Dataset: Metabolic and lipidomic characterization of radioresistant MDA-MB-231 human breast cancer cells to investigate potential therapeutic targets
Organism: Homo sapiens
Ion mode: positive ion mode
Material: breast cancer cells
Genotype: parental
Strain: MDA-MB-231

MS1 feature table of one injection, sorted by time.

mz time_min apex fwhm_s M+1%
834.7 0.15 2.0e4 2 -
677.2 0.15 2.0e4 1 -
1169.2 0.15 1.9e4 4 -
813.5 0.15 1.7e4 9 -
1014.8 0.15 1.7e4 3 -
523.6 0.15 1.7e4 1 -
758.1 0.15 2.4e4 2 -
832.7 0.15 2.4e4 6 -
784.2 0.15 2.0e4 1 -
763.4 0.15 1.8e4 5 -
720.7 0.15 3.4e4 3 -
821.2 0.15 2.6e4 7 -
776.2 0.15 2.5e4 7 -
768.5 0.15 2.1e4 4 -
612.5 0.15 2.0e4 3 -
792.4 0.15 1.8e4 4 -
811.9 0.15 1.7e4 4 -
595.1 0.16 3.0e4 3 -
843.7 0.16 1.8e4 3 64
1072.3 0.16 1.8e4 6 -
594.1 0.16 2.8e4 8 -
782.5 0.16 2.5e4 7 -
1168.3 0.16 2.3e4 8 -
748.5 0.16 2.3e4 8 54
616.2 0.16 2.1e4 10 -
504.7 0.16 1.9e4 3 -
1044.0 0.16 1.8e4 1 -
1009.3 0.16 3.5e4 5 -
608.9 0.16 3.3e4 4 -
733.5 0.16 3.1e4 9 -
789.4 0.16 3.0e4 2 -
626.6 0.16 2.2e4 4 -
718.3 0.16 2.1e4 5 -
677.3 0.16 1.8e4 4 -
943.8 0.16 1.7e4 3 -
746.5 0.16 2.7e4 6 -
810.9 0.16 1.9e4 1 -
825.8 0.16 1.8e4 2 -
804.9 0.17 3.0e4 4 -
1168.1 0.17 2.2e4 5 -
746.8 0.17 2.1e4 2 -
747.5 0.17 2.3e4 4 -
811.4 0.17 1.9e4 5 -
744.4 0.17 1.9e4 5 -
944.0 0.17 1.8e4 4 -
532.2 0.17 3.2e4 7 -
1038.8 0.17 2.0e4 2 -
704.8 0.17 2.0e4 2 -
792.4 0.17 1.9e4 7 80
1035.1 0.17 1.7e4 1 -
799.9 0.17 2.9e4 6 -
703.4 0.17 2.3e4 8 -
744.6 0.17 1.9e4 5 -
576.3 0.17 2.6e4 5 -
758.1 0.17 2.6e4 2 -
772.6 0.17 2.1e4 6 -
564.1 0.17 2.0e4 5 -
704.4 0.17 1.8e4 10 -
579.0 0.18 2.9e4 5 -
1014.0 0.18 2.7e4 2 -
719.5 0.18 2.5e4 4 -
624.4 0.18 2.1e4 4 -
832.5 0.18 2.1e4 1 -
812.5 0.18 1.8e4 8 -
986.4 0.18 1.8e4 5 -
579.0 0.18 2.8e4 4 -
615.2 0.18 2.4e4 5 -
783.5 0.18 2.0e4 7 -
748.4 0.18 2.0e4 8 -
824.2 0.18 1.9e4 6 -
1015.9 0.18 1.8e4 1 -
817.2 0.18 3.2e4 12 -
824.7 0.18 2.2e4 11 -
811.5 0.18 2.1e4 6 -
585.3 0.18 1.7e4 2 -
608.0 0.18 2.9e4 8 -
825.0 0.18 2.5e4 6 -
721.3 0.18 2.5e4 11 -
814.3 0.18 2.2e4 5 -
1100.1 0.18 2.1e4 1 -
835.4 0.18 2.0e4 1 -
592.2 0.18 2.0e4 2 -
625.9 0.18 1.9e4 1 -
834.0 0.18 1.9e4 10 -
809.6 0.18 1.8e4 3 -
522.5 0.18 1.8e4 8 -
775.2 0.19 2.0e4 6 -
606.3 0.19 2.0e4 2 -
796.3 0.19 2.0e4 6 -
704.5 0.19 1.9e4 6 -
623.5 0.19 1.8e4 5 -
798.8 0.19 2.2e4 1 -
1070.2 0.19 2.0e4 3 -
797.2 0.19 1.9e4 9 -
1014.9 0.19 1.9e4 2 -
821.6 0.19 1.9e4 4 -
733.7 0.19 3.5e4 3 -
563.3 0.19 2.8e4 4 -
895.4 0.19 2.5e4 3 -
812.6 0.19 2.0e4 4 -
794.6 0.19 1.9e4 6 -
833.4 0.19 1.7e4 2 -
608.6 0.19 3.0e4 6 -
564.2 0.19 2.4e4 4 -
721.1 0.19 2.3e4 5 57
607.5 0.19 2.0e4 5 -
1071.9 0.19 1.9e4 13 74
1016.3 0.19 1.7e4 1 -
817.3 0.19 3.1e4 10 -
624.8 0.19 2.3e4 6 -
790.3 0.19 2.3e4 2 -
593.1 0.19 2.2e4 1 -
1168.3 0.19 2.1e4 8 -
763.1 0.19 2.0e4 2 -
1039.1 0.19 1.8e4 5 98
687.1 0.19 1.7e4 10 -
640.2 0.19 1.7e4 6 -
734.5 0.20 3.0e4 6 -
782.5 0.20 3.0e4 4 -
631.1 0.20 2.0e4 5 -
806.1 0.20 1.9e4 6 -
577.9 0.20 1.7e4 1 -
790.9 0.20 1.7e4 3 -
680.1 0.20 2.0e4 6 -
641.1 0.20 2.0e4 8 -
791.9 0.20 2.0e4 1 -
614.2 0.20 1.9e4 12 -
1042.1 0.20 1.7e4 6 -
815.0 0.20 2.5e4 3 -
834.5 0.20 2.2e4 2 -
591.0 0.20 2.0e4 10 -
685.9 0.20 2.0e4 4 -
611.8 0.20 2.7e4 11 -
734.7 0.20 2.7e4 1 -
718.5 0.20 2.6e4 7 -
1036.6 0.20 2.6e4 6 -
762.5 0.21 3.1e4 5 -
592.5 0.21 3.0e4 2 -
706.4 0.21 2.3e4 3 -
835.1 0.21 2.2e4 9 -
706.6 0.21 2.1e4 6 -
1034.0 0.21 1.8e4 5 -
746.5 0.21 3.5e4 3 -
817.0 0.21 3.5e4 8 -
785.0 0.21 3.4e4 3 -
594.0 0.21 2.8e4 6 -
796.6 0.21 1.9e4 6 -
1098.8 0.21 1.8e4 2 77
639.6 0.21 1.7e4 1 -
522.9 0.21 1.7e4 2 -
594.4 0.21 3.3e4 8 -
758.2 0.21 2.8e4 3 -
798.0 0.21 1.9e4 3 -
985.4 0.21 2.9e4 9 52
532.2 0.21 2.8e4 9 -
612.2 0.21 2.7e4 3 -
508.6 0.21 2.7e4 8 -
810.5 0.21 2.3e4 7 -
598.7 0.21 1.9e4 8 58
639.2 0.21 1.9e4 13 -
1014.0 0.21 3.5e4 3 -
733.5 0.21 3.4e4 3 -
799.2 0.21 2.0e4 1 -
783.9 0.21 1.9e4 3 -
504.5 0.21 1.9e4 5 -
1037.2 0.21 1.7e4 8 -
758.3 0.22 2.8e4 0 -
1008.8 0.22 2.7e4 5 -
813.5 0.22 1.9e4 9 -
533.2 0.22 1.7e4 3 -
703.5 0.22 2.1e4 8 -
1033.7 0.22 2.1e4 7 -
806.3 0.22 1.7e4 1 -
657.0 0.22 2.0e4 2 -
632.8 0.22 1.9e4 1 -
680.1 0.22 1.9e4 5 -
831.0 0.22 1.7e4 7 -
578.6 0.22 3.5e4 5 -
784.6 0.22 3.4e4 5 -
782.9 0.22 2.1e4 1 -
986.3 0.22 2.0e4 5 -
815.5 0.22 2.0e4 1 -
676.9 0.22 1.7e4 3 -
782.5 0.22 2.8e4 7 -
721.4 0.22 2.6e4 12 -
624.9 0.22 2.5e4 7 -
774.4 0.22 2.4e4 7 -
627.1 0.22 2.3e4 3 -
707.9 0.22 1.8e4 1 -
1035.0 0.23 2.2e4 11 73
794.5 0.23 2.0e4 9 -
563.5 0.23 1.9e4 1 -
591.1 0.23 1.8e4 3 -
641.5 0.23 1.7e4 2 -
840.7 0.23 1.7e4 6 -
746.5 0.23 3.0e4 4 -
576.7 0.23 2.5e4 9 -
641.8 0.23 2.0e4 8 -
575.9 0.23 2.0e4 3 -
776.4 0.23 1.9e4 9 -
